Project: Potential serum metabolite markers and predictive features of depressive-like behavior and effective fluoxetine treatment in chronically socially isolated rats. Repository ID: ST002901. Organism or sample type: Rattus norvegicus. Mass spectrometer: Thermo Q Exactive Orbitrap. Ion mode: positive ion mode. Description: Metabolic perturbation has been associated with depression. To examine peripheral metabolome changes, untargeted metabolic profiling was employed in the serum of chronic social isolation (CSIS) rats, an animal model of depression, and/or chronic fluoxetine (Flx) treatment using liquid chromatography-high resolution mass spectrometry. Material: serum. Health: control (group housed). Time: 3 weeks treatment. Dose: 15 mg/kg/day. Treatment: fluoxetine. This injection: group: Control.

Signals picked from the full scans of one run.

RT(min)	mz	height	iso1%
16.93	102.0911	4.3e5	-
16.93	359.1628	3.4e5	11
16.93	136.0996	3.2e5	-
16.93	111.0914	2.4e5	-
16.93	369.2482	2.1e5	-
16.93	524.3695	2.0e5	32
16.93	209.0538	1.9e5	21
16.93	154.1295	1.8e5	-
16.93	160.0965	1.7e5	-
16.93	162.0755	1.7e5	-
16.93	258.1091	1.6e5	-
16.93	184.1075	1.5e5	-
16.93	369.1180	1.4e5	-
16.93	272.1705	1.3e5	-
16.93	106.0648	9.2e4	-
16.93	520.3379	9.2e4	-
16.93	142.0859	9.1e4	-
16.93	527.2497	9.0e4	-
16.93	138.0911	8.9e4	-
16.93	85.0658	8.9e4	-
16.93	242.0578	8.4e4	-
16.93	171.1123	7.9e4	-
16.93	118.0648	7.8e4	-
16.93	113.0594	7.8e4	-
16.93	810.5969	7.2e4	39
16.93	337.1809	7.0e4	-
16.93	163.0305	6.8e4	-
16.93	537.2054	6.3e4	-
16.93	782.5647	6.2e4	-
16.93	174.1232	5.0e4	-
16.93	212.0944	5.0e4	-
16.93	136.0755	4.9e4	-
16.93	231.0644	4.9e4	-
16.93	82.0650	4.3e4	-
16.93	91.0946	4.2e4	-
16.93	249.1047	4.0e4	-
16.93	249.1436	3.5e4	-
16.93	784.5794	3.4e4	-
16.93	356.3510	3.2e4	-
16.93	77.0911	2.8e4	-
16.98	166.0415	5.0e5	-
16.98	125.0150	5.0e5	-
16.98	146.0808	3.5e5	-
16.98	168.0385	1.5e5	-
16.98	127.0121	1.4e5	-
16.98	758.5656	1.3e5	39
16.98	544.3370	5.7e4	-
16.98	123.0913	5.5e4	-
16.98	522.3537	5.4e4	-
16.98	239.1482	5.3e4	-
16.98	146.0598	4.7e4	-
16.98	83.0713	4.2e4	-
16.98	170.1283	3.8e4	-
16.98	128.0815	3.3e4	-
16.98	80.0368	2.3e4	-
17.04	128.0704	8.5e5	-
17.04	351.2111	6.7e4	-
17.04	132.0764	3.2e4	-
17.09	205.1542	6.5e5	-
17.09	123.5939	3.4e5	-
17.09	229.1541	6.4e4	-
17.09	117.1019	6.0e4	-
17.09	151.0863	2.6e4	-
17.09	83.0743	2.5e4	-
17.15	241.1288	1.5e6	-
17.15	88.0755	1.0e6	-
17.15	61.0398	9.1e5	-
17.15	90.0911	6.7e5	-
17.15	123.0550	5.9e5	-
17.15	279.1541	1.4e5	-
17.15	260.1961	8.8e4	-
17.15	121.0682	8.2e4	-
17.15	188.1151	6.7e4	-
17.15	301.1361	3.2e4	-
17.20	204.1338	2.7e5	-
17.20	226.1157	1.4e5	-
17.20	279.2019	8.7e4	-
17.20	135.0873	4.2e4	-
17.20	143.0810	4.2e4	-
17.20	164.0665	3.3e4	-
17.20	178.0705	2.9e4	-
17.20	254.0935	2.7e4	-
17.20	223.1061	2.3e4	-
17.20	168.0765	2.1e4	-
17.26	265.1862	6.5e5	-
17.26	189.1502	5.1e5	-
17.26	144.1379	4.1e5	-
17.26	155.0787	3.8e5	-
17.26	134.0940	2.7e5	-
17.26	189.1474	1.8e5	-
17.26	233.0213	1.5e5	-
17.26	319.1052	1.3e5	-
17.26	83.0683	7.8e4	-
17.26	103.0581	2.9e4	-
17.26	235.0893	2.0e4	-
17.31	146.1649	1.4e6	-
17.31	130.1588	6.5e5	-
17.31	177.0607	5.1e5	6
17.31	60.0445	2.7e5	-
17.31	133.1030	2.2e5	-
17.31	331.1318	1.1e5	-
17.31	211.1410	1.1e5	-
17.31	97.0758	1.1e5	-
17.31	128.1431	8.4e4	-
17.31	341.0873	6.3e4	-
17.31	309.1507	6.2e4	-
17.31	157.0969	4.9e4	-
17.31	201.0716	4.3e4	-
17.31	115.0944	3.8e4	-
17.31	729.8846	3.7e4	-
17.31	258.0753	3.5e4	-
17.31	154.0859	3.3e4	-
17.31	153.0325	2.9e4	-
17.31	170.1172	2.9e4	-
17.31	222.1483	2.7e4	-
17.31	68.0495	2.6e4	-
17.31	165.0465	2.2e4	-
17.31	108.0573	2.1e4	-
17.31	203.2226	2.1e4	-
17.37	144.9818	7.4e5	-
17.37	125.1071	1.2e5	-
17.37	208.0600	8.1e4	-
17.37	199.1801	6.3e4	-
17.37	554.3282	5.6e4	-
17.37	238.0888	5.4e4	-
17.37	209.1380	5.1e4	-
17.37	239.0965	4.5e4	-
17.37	255.0029	4.2e4	-
17.37	152.0258	3.3e4	-
17.37	144.0806	3.2e4	-
17.37	215.1249	3.1e4	-
17.37	202.1222	2.9e4	-
17.37	152.1067	2.6e4	-
17.37	137.1070	2.4e4	-
17.37	134.0632	2.0e4	-
17.42	123.0551	6.3e5	-
17.42	153.1132	9.1e4	-
17.42	244.1285	8.4e4	-
17.42	129.0737	5.8e4	-
17.42	86.0234	2.7e4	-
17.42	119.0602	2.3e4	-
17.42	195.9931	2.1e4	-
17.48	76.0392	2.7e5	-
17.48	213.0978	9.8e4	-
17.48	133.1050	8.8e4	-
17.48	112.0993	4.0e4	-
17.48	132.0029	3.4e4	-
17.48	632.8148	2.6e4	-
17.48	122.5469	2.3e4	-
17.53	195.1601	9.5e4	-
17.53	147.0761	2.3e4	-
17.53	171.0761	2.3e4	-
17.53	783.5692	2.0e4	-
17.59	84.0806	1.1e6	-
17.59	105.0698	2.5e4	-
17.64	132.1017	1.4e6	-
17.64	90.0548	1.1e6	-
17.64	105.0422	7.7e5	-
17.64	141.1132	3.5e5	-
17.64	260.1710	4.6e4	-
17.64	100.0721	3.7e4	-
17.64	83.0810	3.7e4	-
17.64	352.3199	3.6e4	-
17.64	238.1150	3.4e4	-
17.64	106.0861	2.3e4	-
17.70	207.0710	4.5e4	-
17.75	163.1074	4.3e5	-
17.75	170.1649	1.5e5	-
17.75	145.0969	4.9e4	-
17.75	147.0843	2.2e4	-
17.81	88.0755	1.3e6	-
17.81	104.1068	1.3e6	-
17.81	90.0912	8.2e5	-
17.81	74.0600	7.7e5	4
17.81	114.0660	6.5e5	-
17.81	60.0558	4.2e5	-
17.81	104.0704	3.1e5	-
17.81	102.0548	2.6e5	-
17.81	138.0547	4.6e4	-
17.81	242.0750	3.4e4	-
17.81	140.1067	2.8e4	-
17.81	216.1225	2.4e4	-
17.81	112.0392	2.3e4	-
17.81	269.2103	2.1e4	-
17.87	84.0573	4.2e5	-
17.87	83.0683	7.1e4	-
17.87	246.1329	4.4e4	-
17.87	302.2431	4.2e4	-
17.92	151.6253	6.0e5	15
17.92	189.1343	2.4e5	-
17.92	152.0358	2.0e4	-
17.98	295.1493	1.8e5	11
17.98	317.1309	2.6e4	-
18.03	139.0975	2.3e5	-
18.14	331.1466	8.0e5	13
18.14	291.1543	6.0e5	-
18.14	232.1399	4.8e5	-
18.14	83.0577	3.6e5	-
18.14	353.1285	1.5e5	15
18.14	317.1788	1.4e5	-
